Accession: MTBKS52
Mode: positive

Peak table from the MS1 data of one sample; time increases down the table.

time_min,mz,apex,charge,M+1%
0.08,135.953,4.1e0,-,-
0.08,453.802,4.1e0,-,-
0.09,142.970,1.5e1,-,-
0.09,241.890,6.1e0,-,-
0.10,100.514,5.1e0,-,-
0.10,118.950,4.6e0,-,-
0.11,117.940,1.5e1,-,-
0.11,258.890,1.2e1,-,-
0.12,186.962,2.7e1,-,-
0.12,139.026,5.1e0,-,-
0.14,217.879,2.0e0,-,-
0.17,195.914,9.9e0,-,-
0.18,142.973,1.4e1,-,-
0.19,187.960,3.0e0,-,-
0.20,151.955,4.1e0,-,-
0.21,158.007,9.5e0,-,-
0.22,137.973,3.0e0,-,-
0.24,145.930,1.5e1,-,-
0.25,117.934,1.4e1,-,-
0.25,155.004,6.1e0,-,-
0.25,116.948,4.1e0,-,-
0.26,111.972,9.4e0,-,-
0.26,118.946,5.1e0,-,-
0.27,139.967,1.4e1,-,-
0.27,100.510,3.0e0,-,-
0.28,139.027,5.1e0,-,-
0.30,106.997,5.1e0,-,-
0.31,117.939,1.7e1,-,-
0.32,102.016,9.1e0,-,-
0.33,111.029,4.1e0,-,-
0.34,130.008,4.1e0,-,-
0.35,112.966,1.1e1,-,-
0.36,114.974,8.4e0,-,-
0.36,139.030,5.7e0,-,-
0.36,187.965,3.0e0,-,-
0.36,451.783,3.0e0,-,-
0.38,102.099,5.1e0,-,-
0.39,117.940,1.5e1,-,-
0.39,102.012,2.0e0,-,-
0.41,145.930,2.9e1,-,-
0.41,149.948,3.7e0,-,-
0.43,135.948,9.1e0,-,-
0.44,159.975,8.1e0,-,-
0.44,105.957,3.0e0,-,-
0.45,184.980,5.1e0,-,-
0.46,143.961,2.0e1,-,-
0.46,281.048,7.1e0,-,-
0.47,186.958,2.7e1,-,-
0.47,191.942,3.0e0,-,-
0.47,142.962,1.5e1,-,-
0.47,157.034,3.0e0,-,-
0.47,169.982,2.0e0,-,-
0.47,100.931,2.0e0,-,-
0.48,139.960,9.6e0,-,-
0.48,139.024,5.1e0,-,-
0.49,131.929,3.0e0,-,-
0.51,263.863,5.1e0,-,-
0.52,107.952,6.1e0,-,-
0.53,135.942,8.0e0,-,-
0.53,101.044,3.0e0,-,-
0.54,195.921,6.1e0,-,-
0.54,101.965,3.0e0,-,-
0.56,117.937,1.8e1,-,-
0.56,102.007,3.0e0,-,-
0.57,145.935,2.5e1,-,-
0.58,171.146,3.0e0,-,-
0.59,115.967,7.1e0,-,-
0.62,145.927,1.4e1,-,-
0.62,140.995,7.8e0,-,-
0.62,118.944,7.8e0,-,-
0.62,163.937,5.1e0,-,-
0.63,182.975,1.4e1,-,-
0.64,453.811,3.0e0,-,-
0.64,129.952,3.0e0,-,-
0.67,146.166,2.4e1,-,-
0.70,285.906,2.1e1,-,-
0.70,110.268,2.0e1,-,-
0.70,105.969,1.2e1,-,-
0.71,643.865,3.3e1,-,-
0.71,130.023,3.0e1,-,-
0.71,116.987,1.6e1,-,-
0.71,567.840,1.3e1,-,-
0.71,106.997,5.1e0,-,-
0.72,152.038,2.5e1,-,-
0.72,105.006,2.3e1,-,-
0.72,127.027,1.1e1,-,-
0.72,102.026,9.1e0,-,-
0.73,256.947,3.4e1,-,-
0.74,123.043,2.4e1,-,-
0.77,1350.404,2.9e1,-,-
0.79,1025.520,2.8e1,-,-
0.80,1370.353,2.9e1,-,-
0.85,496.813,8.1e0,-,-
0.85,668.810,1.1e1,-,-
0.86,814.871,7.1e0,-,-
0.87,127.040,2.5e1,-,-
0.88,202.958,1.8e1,-,-
0.89,166.915,1.4e1,-,-
0.89,145.057,1.2e1,-,-
0.93,129.051,1.6e1,-,-
0.94,525.667,1.9e1,-,-
0.95,134.044,3.0e1,-,-
0.95,115.040,2.4e1,-,-
0.96,130.051,3.5e1,-,-
0.96,776.114,3.0e1,-,-
0.97,859.122,3.3e1,-,-
0.97,397.049,2.9e1,-,-
0.97,874.080,2.1e1,-,-
0.97,1141.224,1.5e1,-,-
0.98,157.014,1.8e1,-,-
0.98,805.160,1.5e1,-,-
0.99,494.024,1.8e1,-,-
1.00,133.067,1.0e1,-,-
1.00,629.971,6.6e0,-,-
1.00,523.991,6.1e0,-,-
1.01,128.954,1.4e1,-,-
1.01,116.036,5.1e0,-,-
1.02,359.905,7.1e0,-,-
1.03,157.017,2.2e1,-,-
1.04,102.085,3.0e0,-,-
1.05,433.026,6.1e0,-,-
1.06,141.961,2.1e1,-,-
1.07,322.971,2.9e1,-,-
1.08,321.965,3.1e1,-,-
1.08,115.038,1.2e1,-,-
1.09,138.058,1.2e1,-,-
1.09,115.044,9.1e0,-,-
1.10,177.964,9.1e0,-,-
1.10,315.940,9.1e0,-,-
1.11,277.031,2.9e1,-,-
1.11,593.005,4.1e0,-,-
1.12,205.958,2.7e1,-,-
1.12,112.967,3.0e0,-,-
1.13,139.041,1.5e1,-,-
1.13,231.970,1.3e1,-,-
1.15,276.122,3.0e1,-,-
1.15,349.946,4.1e0,-,-
1.18,113.966,2.7e1,-,-
1.18,314.963,5.1e0,-,-
1.19,145.957,9.1e0,-,-
1.19,133.063,7.1e0,-,-
1.19,247.957,6.1e0,-,-
1.19,208.949,3.0e0,-,-
1.22,229.972,6.3e0,-,-
1.22,136.056,3.0e0,-,-
1.23,216.971,6.1e0,-,-
1.23,189.045,1.3e1,-,-
1.23,382.085,1.2e1,-,-
1.23,494.015,4.1e0,-,-
1.24,130.053,1.5e1,-,-
1.24,202.955,1.1e1,-,-
1.24,157.017,1.1e1,-,-
1.24,115.038,1.1e1,-,-
1.24,143.034,8.1e0,-,-
1.25,101.023,1.4e1,-,-
1.26,130.969,2.1e1,-,-
1.26,203.966,4.1e0,-,-
1.28,145.965,2.0e1,-,-
1.28,130.964,2.0e1,-,-
1.29,356.152,1.3e1,-,-
1.29,473.915,4.1e0,-,-
1.29,136.064,3.4e1,-,-
1.29,169.992,1.6e1,-,-
1.29,102.093,7.9e0,-,-
1.29,279.031,7.1e0,-,-
1.29,158.006,5.1e0,-,-
1.29,109.031,3.0e0,-,-
1.30,161.093,2.5e1,-,-
1.30,115.042,1.4e1,-,-
1.30,195.933,4.1e0,-,-
1.30,227.931,3.6e0,-,-
1.30,376.967,3.0e0,-,-
1.30,298.943,3.0e0,-,-
1.30,371.986,2.0e0,-,-
1.31,128.032,4.1e0,-,-
1.32,124.043,1.7e1,-,-
1.32,112.961,3.4e0,-,-
1.32,514.132,2.0e0,-,-
1.33,207.983,3.0e0,-,-
1.34,189.046,9.9e0,-,-
1.34,451.051,8.1e0,-,-
1.34,128.037,4.1e0,-,-
1.34,114.975,8.1e0,-,-
1.35,522.864,2.0e0,-,-
1.36,241.960,7.1e0,-,-
1.36,172.003,3.0e0,-,-
1.36,105.966,2.0e0,-,-
1.37,168.066,4.1e0,-,-
1.38,158.964,3.2e1,-,-
1.39,158.962,3.4e1,-,-
1.39,364.051,7.1e0,-,-
1.40,348.065,2.1e1,-,-
1.40,130.964,1.6e1,-,-
1.40,431.950,1.2e1,-,-
1.40,128.952,3.0e1,-,-
1.40,241.905,3.0e0,-,-
1.41,469.957,8.1e0,-,-
1.41,123.009,5.1e0,-,-
1.42,269.975,1.9e1,-,-
1.42,145.013,5.1e0,-,-
1.43,104.057,1.5e1,-,-
1.43,117.939,4.1e0,-,-
1.43,229.949,3.0e0,-,-
1.43,111.971,2.0e0,-,-
1.44,101.027,6.1e0,-,-
1.45,212.949,1.0e1,-,-
1.45,131.042,2.0e0,-,-
1.46,329.933,1.8e1,-,-
1.46,102.093,7.1e0,-,-
1.48,394.986,3.3e1,-,-
1.48,443.962,1.5e1,-,-
1.49,263.959,3.1e1,-,-
1.49,147.035,2.9e1,-,-
1.49,281.981,8.1e0,-,-
1.50,420.980,1.5e1,-,-
1.50,682.922,1.4e1,-,-
1.50,187.109,1.2e1,-,-
1.50,589.089,7.1e0,-,-
1.50,127.041,5.1e0,-,-
1.50,293.957,4.1e0,-,-
1.51,113.963,2.8e1,-,-
1.54,346.116,1.2e1,-,-
1.54,104.106,7.1e0,-,-
1.55,185.949,6.1e0,-,-
1.56,125.029,4.8e0,-,-
1.57,130.054,2.8e1,-,-
1.57,128.955,2.6e1,-,-
1.57,154.970,4.1e0,-,-
1.57,223.056,4.1e0,-,-
1.57,120.068,3.0e0,-,-
1.59,140.961,3.0e0,-,-
1.59,102.057,3.0e0,-,-
1.60,130.049,1.9e1,-,-
1.60,107.960,5.1e0,-,-
1.61,170.081,1.7e1,-,-
1.62,184.975,3.2e0,-,-
1.62,117.941,1.2e1,-,-
1.62,138.976,2.0e0,-,-
1.63,121.067,8.1e0,-,-
1.63,277.031,4.1e0,-,-
1.64,140.961,3.0e0,-,-
1.64,107.951,3.0e0,-,-
1.66,147.044,8.1e0,-,-
1.67,130.054,1.5e1,-,-
1.67,121.065,1.0e1,-,-
1.67,292.127,7.3e0,-,-
1.67,130.969,3.5e1,-,-
1.67,139.001,1.3e1,-,-
1.68,307.080,3.0e0,-,-
1.69,106.052,4.1e0,-,-
1.70,381.082,4.6e0,-,-
1.71,156.966,7.1e0,-,-
1.71,102.018,3.0e0,-,-
1.72,143.963,1.6e1,-,-
1.73,644.186,5.1e0,-,-
1.73,115.041,3.0e0,-,-
1.73,301.987,3.0e0,-,-
1.74,107.950,4.1e0,-,-
1.76,514.124,1.1e1,-,-
1.76,202.951,8.7e0,-,-
1.78,135.946,8.0e0,-,-
1.78,236.952,5.1e0,-,-
1.78,149.960,5.1e0,-,-
1.79,696.052,4.1e0,-,-
1.81,322.594,2.1e1,-,-
1.81,130.049,1.9e1,-,-
1.83,186.963,1.8e1,-,-
1.83,171.035,3.0e0,-,-
1.84,117.937,6.1e0,-,-
1.84,111.022,5.1e0,-,-
1.84,292.025,9.1e0,-,-
1.84,111.979,4.1e0,-,-
1.85,145.970,5.9e0,-,-
1.86,229.159,2.9e1,-,-
1.86,114.970,1.0e1,-,-
1.87,149.028,4.1e0,-,-
1.87,713.000,2.0e0,-,-
1.88,355.077,3.3e1,-,-
1.88,130.052,3.2e1,-,-
1.88,171.988,9.2e0,-,-
1.88,145.015,5.1e0,-,-
1.88,205.118,4.9e0,-,-
1.88,220.056,2.0e0,-,-
1.89,152.058,2.6e1,-,-
1.89,213.984,2.1e1,-,-
1.89,219.134,1.7e1,-,-
1.89,102.092,8.1e0,-,-
1.89,269.166,1.7e1,-,-
1.89,201.949,3.0e0,-,-
1.89,140.966,3.0e0,-,-
1.92,159.028,5.1e0,-,-
1.93,128.953,3.2e1,-,-
1.94,170.049,1.6e1,-,-
1.95,148.060,2.0e0,-,-
1.96,447.198,3.0e0,-,-
1.97,121.066,1.6e1,-,-
1.97,102.018,5.1e0,-,-
1.97,157.041,3.0e0,-,-
1.97,643.208,2.0e0,-,-
1.98,137.063,1.3e1,-,-
2.00,194.117,6.1e0,-,-
2.00,137.962,2.0e0,-,-
2.00,102.090,5.2e0,-,-
2.01,307.082,1.1e1,-,-
2.02,116.069,1.1e1,-,-
2.02,111.988,5.1e0,-,-
2.05,101.031,3.0e0,-,-
2.06,102.128,2.0e0,-,-
2.07,156.967,1.3e1,-,-
2.08,113.965,3.2e1,-,-
2.08,111.022,1.6e1,-,-
2.08,303.887,4.1e0,-,-
2.09,307.071,8.1e0,-,-
2.09,120.083,3.0e0,-,-
2.11,202.962,6.8e0,-,-
2.11,201.018,4.1e0,-,-
2.14,112.955,5.1e0,-,-
2.14,138.011,3.0e0,-,-
2.15,178.126,2.0e0,-,-
2.17,186.959,2.0e1,-,-
2.17,114.976,1.1e1,-,-
2.18,208.951,4.6e0,-,-
2.18,366.142,4.1e0,-,-
2.20,145.925,8.1e0,-,-
2.21,139.991,5.1e0,-,-
2.22,116.972,3.0e0,-,-
2.23,171.148,4.1e0,-,-
2.24,166.099,4.1e0,-,-
2.24,169.007,2.0e0,-,-
2.24,242.877,1.1e0,-,-
2.25,186.962,2.5e1,-,-
2.26,102.094,1.0e1,-,-
2.26,314.193,3.0e0,-,-
2.27,117.934,7.1e0,-,-
2.29,111.978,1.2e1,-,-
2.29,141.050,5.1e0,-,-
2.30,192.057,3.0e0,-,-
2.33,179.055,7.1e0,-,-
2.34,115.963,9.1e0,-,-
2.36,114.976,1.4e1,-,-
2.37,182.984,8.1e0,-,-
2.38,186.963,2.7e1,-,-
2.38,135.954,3.0e0,-,-
2.38,156.965,8.1e0,-,-
2.38,208.940,3.0e0,-,-
2.39,130.011,5.1e0,-,-
2.41,143.961,1.3e1,-,-
2.41,115.968,1.0e1,-,-
2.42,145.930,1.3e1,-,-
2.43,112.958,9.1e0,-,-
2.43,195.916,7.1e0,-,-
2.44,303.897,2.0e0,-,-
2.45,197.909,3.0e0,-,-
2.45,127.037,2.0e0,-,-
2.46,100.513,5.1e0,-,-
2.47,142.971,5.1e0,-,-
2.50,117.944,1.1e1,-,-
2.50,163.953,3.0e0,-,-
2.50,342.074,2.0e0,-,-
2.51,267.921,2.0e0,-,-
2.52,139.986,8.1e0,-,-
2.52,139.031,5.1e0,-,-
2.53,322.083,3.0e0,-,-
2.54,203.049,2.0e0,-,-
2.55,107.047,1.2e1,-,-
2.57,186.962,2.4e1,-,-
2.57,114.969,7.1e0,-,-
2.58,108.958,2.0e0,-,-
2.59,137.061,1.6e1,-,-
2.60,159.965,8.1e0,-,-
2.60,155.008,8.1e0,-,-
2.61,102.097,6.1e0,-,-
2.62,112.021,7.0e0,-,-
2.63,100.507,1.1e1,-,-
2.63,149.952,5.1e0,-,-
2.65,384.124,2.8e1,-,-
2.65,385.120,5.1e0,-,-
2.66,102.093,1.1e1,-,-
2.66,369.999,1.7e1,-,-
2.66,217.110,1.0e1,-,-
2.66,185.982,6.1e0,-,-
2.67,112.957,7.1e0,-,-
2.68,130.004,5.1e0,-,-
2.69,110.020,1.1e1,-,-
2.72,111.020,1.7e1,-,-
2.73,201.119,7.1e0,-,-
2.75,145.938,1.5e1,-,-
2.75,282.215,3.0e0,-,-
2.76,143.044,5.1e0,-,-
2.76,159.966,5.1e0,-,-
2.78,159.032,8.1e0,-,-
2.78,491.212,2.0e0,-,-
2.79,117.935,7.1e0,-,-
2.81,186.961,2.7e1,-,-
2.81,102.085,5.1e0,-,-
2.82,102.013,1.1e1,-,-
2.82,171.999,6.1e0,-,-
2.82,115.967,1.0e1,-,-
2.83,158.004,1.4e1,-,-
2.84,112.959,9.1e0,-,-
